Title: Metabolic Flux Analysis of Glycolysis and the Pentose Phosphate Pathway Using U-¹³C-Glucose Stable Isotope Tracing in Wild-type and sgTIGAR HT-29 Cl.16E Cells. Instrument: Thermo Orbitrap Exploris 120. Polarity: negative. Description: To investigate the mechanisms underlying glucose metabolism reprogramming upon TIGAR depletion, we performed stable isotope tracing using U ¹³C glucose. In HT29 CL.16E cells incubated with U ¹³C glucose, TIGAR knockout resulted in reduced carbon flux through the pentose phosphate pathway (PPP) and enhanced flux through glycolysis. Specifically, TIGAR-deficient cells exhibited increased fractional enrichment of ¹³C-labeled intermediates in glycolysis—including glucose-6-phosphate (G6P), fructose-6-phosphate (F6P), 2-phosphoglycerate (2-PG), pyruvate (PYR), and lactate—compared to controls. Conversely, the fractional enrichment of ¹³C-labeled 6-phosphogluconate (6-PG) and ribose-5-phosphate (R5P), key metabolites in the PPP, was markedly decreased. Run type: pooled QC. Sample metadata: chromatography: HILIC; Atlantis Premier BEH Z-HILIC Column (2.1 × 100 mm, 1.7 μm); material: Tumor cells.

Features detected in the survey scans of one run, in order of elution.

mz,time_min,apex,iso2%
80.917,5.24,4.8e4,-
73.030,5.25,1.4e5,-
104.013,5.25,8.2e4,-
101.025,5.25,4.4e4,-
121.944,5.25,2.4e4,-
134.047,5.26,2.4e5,-
133.014,5.26,1.7e5,-
80.002,5.26,1.4e5,-
135.042,5.26,1.4e5,-
93.009,5.26,1.2e5,-
92.025,5.26,1.1e5,-
119.017,5.26,8.5e4,-
90.010,5.26,6.1e4,-
112.015,5.26,6.0e4,-
145.027,5.27,9.4e4,-
99.045,5.27,4.5e4,-
118.051,5.28,1.7e5,-
98.949,5.28,8.8e4,-
75.009,5.28,4.9e4,-
136.892,5.29,1.7e5,-
91.030,5.29,9.6e4,-
90.010,5.29,6.1e4,-
73.030,5.29,1.5e5,-
119.017,5.29,9.6e4,-
96.970,5.29,9.1e4,-
111.020,5.29,7.0e4,-
71.014,5.29,7.0e4,-
159.066,5.29,2.1e4,-
104.035,5.30,3.2e4,-
141.011,5.30,2.6e4,-
118.051,5.31,1.7e5,-
91.030,5.31,9.2e4,-
94.981,5.31,6.1e4,-
85.029,5.31,4.3e4,-
73.030,5.32,1.5e5,-
84.991,5.32,1.8e5,-
158.939,5.32,9.5e4,-
121.016,5.32,7.4e4,-
100.934,5.32,2.7e4,-
115.920,5.32,2.3e4,-
136.892,5.33,2.4e5,-
155.046,5.33,6.6e4,-
129.056,5.34,4.0e4,-
94.030,5.34,2.9e4,-
88.988,5.35,1.4e5,-
84.045,5.35,1.2e5,-
101.061,5.35,9.9e4,-
157.039,5.35,5.7e4,-
129.032,5.35,1.7e5,-
112.999,5.35,1.2e5,-
134.011,5.35,1.1e5,-
145.051,5.35,1.1e5,-
106.028,5.35,9.7e4,-
87.009,5.35,7.5e4,-
149.034,5.35,6.1e4,-
156.019,5.35,5.3e4,-
107.012,5.35,4.9e4,-
145.124,5.35,4.1e4,-
96.960,5.35,4.1e4,-
122.023,5.35,4.0e4,-
129.019,5.36,2.2e5,-
101.024,5.36,2.0e5,-
123.019,5.36,1.3e5,-
75.009,5.36,1.1e5,-
100.040,5.36,1.0e5,-
152.002,5.36,8.5e4,-
99.045,5.36,6.4e4,-
106.041,5.36,5.4e4,-
142.016,5.36,4.8e4,-
94.018,5.36,4.2e4,-
124.008,5.36,3.9e4,-
137.892,5.36,3.8e4,-
86.025,5.36,3.7e4,-
131.091,5.36,3.7e4,-
94.016,5.36,2.8e4,-
116.072,5.37,2.4e5,-
73.029,5.37,2.0e5,-
98.025,5.37,1.4e5,-
92.013,5.37,1.3e5,-
82.028,5.37,1.0e5,-
126.031,5.37,6.3e4,-
131.035,5.37,6.1e4,-
113.055,5.37,4.6e4,-
130.028,5.37,3.9e4,-
82.030,5.37,3.1e4,-
142.051,5.37,2.9e4,-
107.036,5.37,2.8e4,-
112.040,5.37,2.7e4,-
118.999,5.37,2.7e4,-
136.008,5.37,2.6e4,-
118.016,5.37,2.8e5,-
145.027,5.37,2.5e5,-
136.026,5.37,1.5e5,-
112.015,5.37,1.5e5,-
108.032,5.37,1.4e5,-
90.010,5.37,1.2e5,-
147.019,5.37,1.0e5,-
107.024,5.37,7.9e4,-
133.039,5.37,6.0e4,-
145.040,5.37,5.5e4,-
113.024,5.37,5.2e4,-
131.024,5.37,4.5e4,-
137.010,5.37,3.9e4,-
123.031,5.37,3.5e4,-
82.017,5.37,3.2e4,-
76.007,5.37,2.8e4,-
104.013,5.38,2.7e5,-
144.032,5.38,2.3e5,-
119.024,5.38,2.0e5,-
109.016,5.38,1.7e5,-
79.018,5.38,1.3e5,-
70.030,5.38,9.3e4,-
154.998,5.38,6.6e4,-
119.036,5.38,6.4e4,-
123.902,5.38,5.6e4,-
99.994,5.38,3.4e4,-
83.012,5.38,2.5e4,-
99.926,5.39,2.6e5,-
133.027,5.39,2.0e5,-
72.009,5.39,1.8e5,-
84.939,5.39,1.5e5,-
101.934,5.39,9.0e4,-
94.024,5.39,7.8e4,-
147.030,5.39,7.6e4,-
116.921,5.39,7.3e4,-
86.000,5.39,2.8e4,-
123.971,5.39,2.4e4,-
92.025,5.39,1.7e5,-
83.025,5.39,1.2e5,-
95.025,5.39,4.6e4,-
126.965,5.39,4.0e4,-
98.939,5.39,4.0e4,-
99.009,5.39,3.1e4,-
154.012,5.40,2.6e5,-
96.970,5.40,1.1e5,-
112.922,5.40,9.5e4,-
94.029,5.40,2.5e4,-
158.035,5.40,2.2e4,-
93.009,5.41,1.3e5,-
135.895,5.41,1.1e5,-
117.929,5.41,8.4e4,-
118.993,5.41,6.4e4,-
132.900,5.41,4.9e4,-
76.970,5.41,3.8e4,-
114.921,5.41,2.9e4,-
137.036,5.41,2.7e4,-
111.020,5.42,7.9e4,-
104.013,5.43,1.2e5,-
109.016,5.43,1.2e5,-
155.066,5.43,2.2e4,-
116.072,5.44,2.0e5,-
96.020,5.44,2.0e5,-
72.993,5.44,1.0e5,-
119.947,5.44,3.4e4,-
119.017,5.46,9.6e4,-
118.016,5.46,9.4e4,-
78.919,5.46,3.9e4,-
74.025,5.46,2.8e5,-
99.926,5.46,7.5e4,-
98.025,5.46,7.0e4,-
143.021,5.46,2.6e4,-
83.025,5.47,1.2e5,-
92.025,5.47,1.1e5,-
104.013,5.47,7.5e4,-
111.020,5.47,6.8e4,-
114.934,5.47,5.4e4,-
104.035,5.47,2.7e4,-
118.051,5.48,1.4e5,-
94.981,5.48,8.3e4,-
116.072,5.49,2.0e5,-
98.949,5.49,7.3e4,-
109.016,5.49,6.4e4,-
118.927,5.49,3.2e4,-
133.027,5.49,2.1e4,-
74.025,5.49,2.7e5,-
145.051,5.49,1.0e5,-
126.031,5.50,5.4e4,-
92.025,5.51,1.0e5,-
118.993,5.51,4.7e4,-
118.051,5.52,1.2e5,-
143.916,5.52,6.6e4,-
119.947,5.52,4.7e4,-
78.919,5.52,4.4e4,-
145.051,5.52,2.6e5,-
101.061,5.52,1.1e5,-
91.030,5.52,9.7e4,-
83.050,5.52,4.1e4,-
109.041,5.52,3.1e4,-
94.030,5.52,2.2e4,-
117.929,5.53,1.3e5,-
119.017,5.53,9.1e4,-
72.993,5.53,8.3e4,-
130.051,5.53,8.0e4,-
94.981,5.53,7.0e4,-
99.008,5.54,2.3e5,-
96.970,5.54,1.5e5,-
93.009,5.54,1.2e5,-
92.025,5.55,1.1e5,-
135.895,5.55,6.7e4,-
84.991,5.55,2.0e5,-
118.918,5.55,2.8e4,-
116.072,5.56,2.0e5,-
146.046,5.56,1.6e5,-
71.014,5.56,8.8e4,-
139.001,5.56,5.1e4,-
136.892,5.57,2.9e5,-
128.035,5.57,2.2e5,-
112.986,5.57,2.2e5,-
135.042,5.57,2.0e5,-
145.027,5.57,1.5e5,-
118.016,5.57,1.4e5,-
104.013,5.57,1.2e5,-
135.895,5.57,1.0e5,-
108.032,5.57,6.0e4,-
103.018,5.57,3.7e4,-
115.921,5.57,3.6e4,-
96.020,5.58,2.4e5,-
80.002,5.58,2.3e5,-
109.016,5.58,1.1e5,-
79.018,5.58,6.7e4,-
96.009,5.58,4.7e4,-
121.039,5.58,2.1e4,-
111.020,5.58,1.2e5,-
101.024,5.59,2.9e5,-
145.014,5.59,1.2e5,-
158.939,5.59,9.3e4,-
96.960,5.59,5.7e4,-
112.922,5.60,7.1e4,-
110.025,5.60,5.6e4,-
154.015,5.60,4.3e4,-
147.030,5.61,1.2e5,-
71.014,5.61,9.9e4,-
136.007,5.61,3.8e4,-
118.927,5.61,2.2e4,-
92.025,5.61,1.0e5,-
118.051,5.61,9.4e4,-
98.025,5.61,5.8e4,-
155.046,5.61,5.6e4,-
116.007,5.62,2.3e4,-
75.009,5.63,1.9e5,-
93.009,5.64,1.2e5,-
87.045,5.64,8.3e4,-
118.993,5.64,4.7e4,-
83.014,5.64,2.8e4,-
90.028,5.64,2.2e4,-
131.035,5.65,1.8e5,-
112.040,5.65,7.3e4,-
156.030,5.65,7.0e4,-
112.922,5.65,7.2e4,-
74.025,5.66,2.5e5,-
112.986,5.66,2.1e5,-
103.040,5.66,2.1e5,-
72.993,5.66,1.1e5,-
118.051,5.66,9.3e4,-
102.056,5.66,8.2e4,-
134.047,5.67,2.5e5,-
124.007,5.67,7.7e4,-
116.035,5.67,3.9e4,-
136.007,5.68,8.4e4,-
138.971,5.68,2.6e4,-
112.015,5.70,1.9e5,-
108.032,5.70,1.2e5,-
122.035,5.70,8.7e4,-
119.036,5.70,7.7e4,-
134.023,5.70,6.7e4,-
145.039,5.70,5.2e4,-
133.027,5.70,5.1e4,-
127.989,5.70,4.4e4,-
134.988,5.70,4.3e4,-
137.010,5.70,3.9e4,-
147.042,5.70,3.6e4,-
142.016,5.70,3.1e4,-
117.021,5.70,2.6e5,-
97.974,5.70,2.4e5,-
147.019,5.70,1.1e5,-
145.027,5.71,2.8e5,-
134.011,5.71,1.3e5,-
107.024,5.71,9.3e4,-
111.020,5.71,8.6e4,-
94.005,5.71,6.1e4,-
140.977,5.71,5.2e4,-
148.050,5.71,3.9e4,-
156.019,5.71,3.6e4,-
103.018,5.72,8.0e4,-
94.024,5.72,6.9e4,-
157.039,5.72,5.0e4,-
94.016,5.72,4.3e4,-
130.028,5.72,3.6e4,-
122.966,5.72,3.7e4,-
136.015,5.72,3.1e4,-
146.035,5.73,2.8e5,-
104.013,5.73,2.6e5,-
144.032,5.73,2.1e5,-
109.016,5.73,1.7e5,-
136.026,5.73,1.6e5,-
121.035,5.73,1.5e5,-
112.999,5.73,1.2e5,-
106.028,5.73,1.2e5,-
123.019,5.73,1.0e5,-
107.013,5.73,6.6e4,-
122.023,5.73,5.1e4,-
118.016,5.74,2.5e5,-
92.013,5.74,1.2e5,-
82.028,5.74,1.2e5,-
131.024,5.74,7.2e4,-
96.009,5.74,4.5e4,-
120.020,5.74,8.5e4,-
146.987,5.74,6.6e4,-
133.039,5.74,5.0e4,-
119.024,5.75,1.7e5,-
90.010,5.75,1.2e5,-
80.965,5.75,8.6e4,-
154.027,5.75,8.3e4,-
143.108,5.75,5.7e4,-
145.015,5.75,3.7e4,-
99.994,5.75,2.9e4,-
141.020,5.75,2.5e4,-
92.025,5.76,1.3e5,-
158.035,5.76,2.2e4,-
134.895,5.76,1.2e5,-
74.025,5.77,2.2e5,-
111.009,5.77,1.9e5,-
123.902,5.77,4.5e4,-
79.957,5.77,3.7e4,-
98.956,5.78,1.1e5,-
75.009,5.78,6.8e4,-
112.986,5.78,1.9e5,-
142.051,5.78,2.5e4,-
80.002,5.79,2.9e5,-
135.042,5.79,2.5e5,-
134.895,5.79,2.1e5,-
116.929,5.79,2.0e5,-
121.016,5.79,1.8e5,-
116.035,5.79,2.5e4,-
72.993,5.80,1.4e5,-
132.020,5.80,2.6e4,-
100.946,5.80,2.5e4,-
137.987,5.80,2.4e4,-
74.025,5.81,2.7e5,-
112.986,5.81,2.0e5,-
133.007,5.81,4.7e4,-
120.981,5.83,2.1e5,-
85.004,5.83,2.1e5,-
118.016,5.83,1.6e5,-
102.970,5.83,7.4e4,-
150.971,5.83,4.7e4,-
158.939,5.83,4.7e4,-
84.991,5.83,2.6e5,-
72.993,5.83,2.1e5,-
133.007,5.83,7.3e4,-
131.091,5.83,2.7e4,-
116.007,5.84,1.8e5,-
93.009,5.84,1.4e5,-
88.988,5.84,1.3e5,-
87.009,5.84,1.1e5,-
122.034,5.84,4.2e4,-
145.027,5.85,1.8e5,-
116.072,5.85,1.7e5,-
118.016,5.85,1.6e5,-
121.016,5.85,1.8e5,-
133.008,5.85,7.4e4,-
86.000,5.85,2.5e4,-
135.042,5.86,2.5e5,-
98.949,5.86,8.4e4,-
140.012,5.86,3.3e4,-
99.009,5.86,3.2e4,-
85.004,5.87,2.3e5,-
112.986,5.87,1.9e5,-
87.009,5.87,1.3e5,-
149.009,5.87,1.1e5,-
110.036,5.88,3.0e4,-
130.087,5.88,2.9e5,-
157.014,5.88,2.1e4,-
116.072,5.89,1.9e5,-
133.008,5.89,1.0e5,-
126.905,5.89,6.3e4,-
101.024,5.89,5.8e4,-
114.998,5.89,3.3e4,-
72.993,5.90,2.7e5,-
136.892,5.90,1.3e5,-
96.960,5.90,1.2e5,-
83.025,5.90,1.1e5,-
100.934,5.90,5.0e4,-
115.921,5.90,3.3e4,-
99.926,5.90,4.1e4,-
80.917,5.90,4.1e4,-
126.949,5.90,3.0e4,-
118.918,5.90,2.7e4,-
104.013,5.91,1.2e5,-
96.960,5.92,1.4e5,-
80.002,5.92,2.6e5,-
86.033,5.92,1.1e5,-
114.921,5.92,2.9e4,-
96.965,5.92,2.3e4,-
104.013,5.94,1.4e5,-
109.016,5.95,1.2e5,-
135.895,5.95,4.2e4,-
146.966,5.96,2.2e5,-
91.030,5.97,9.9e4,-
138.971,5.97,2.7e5,-
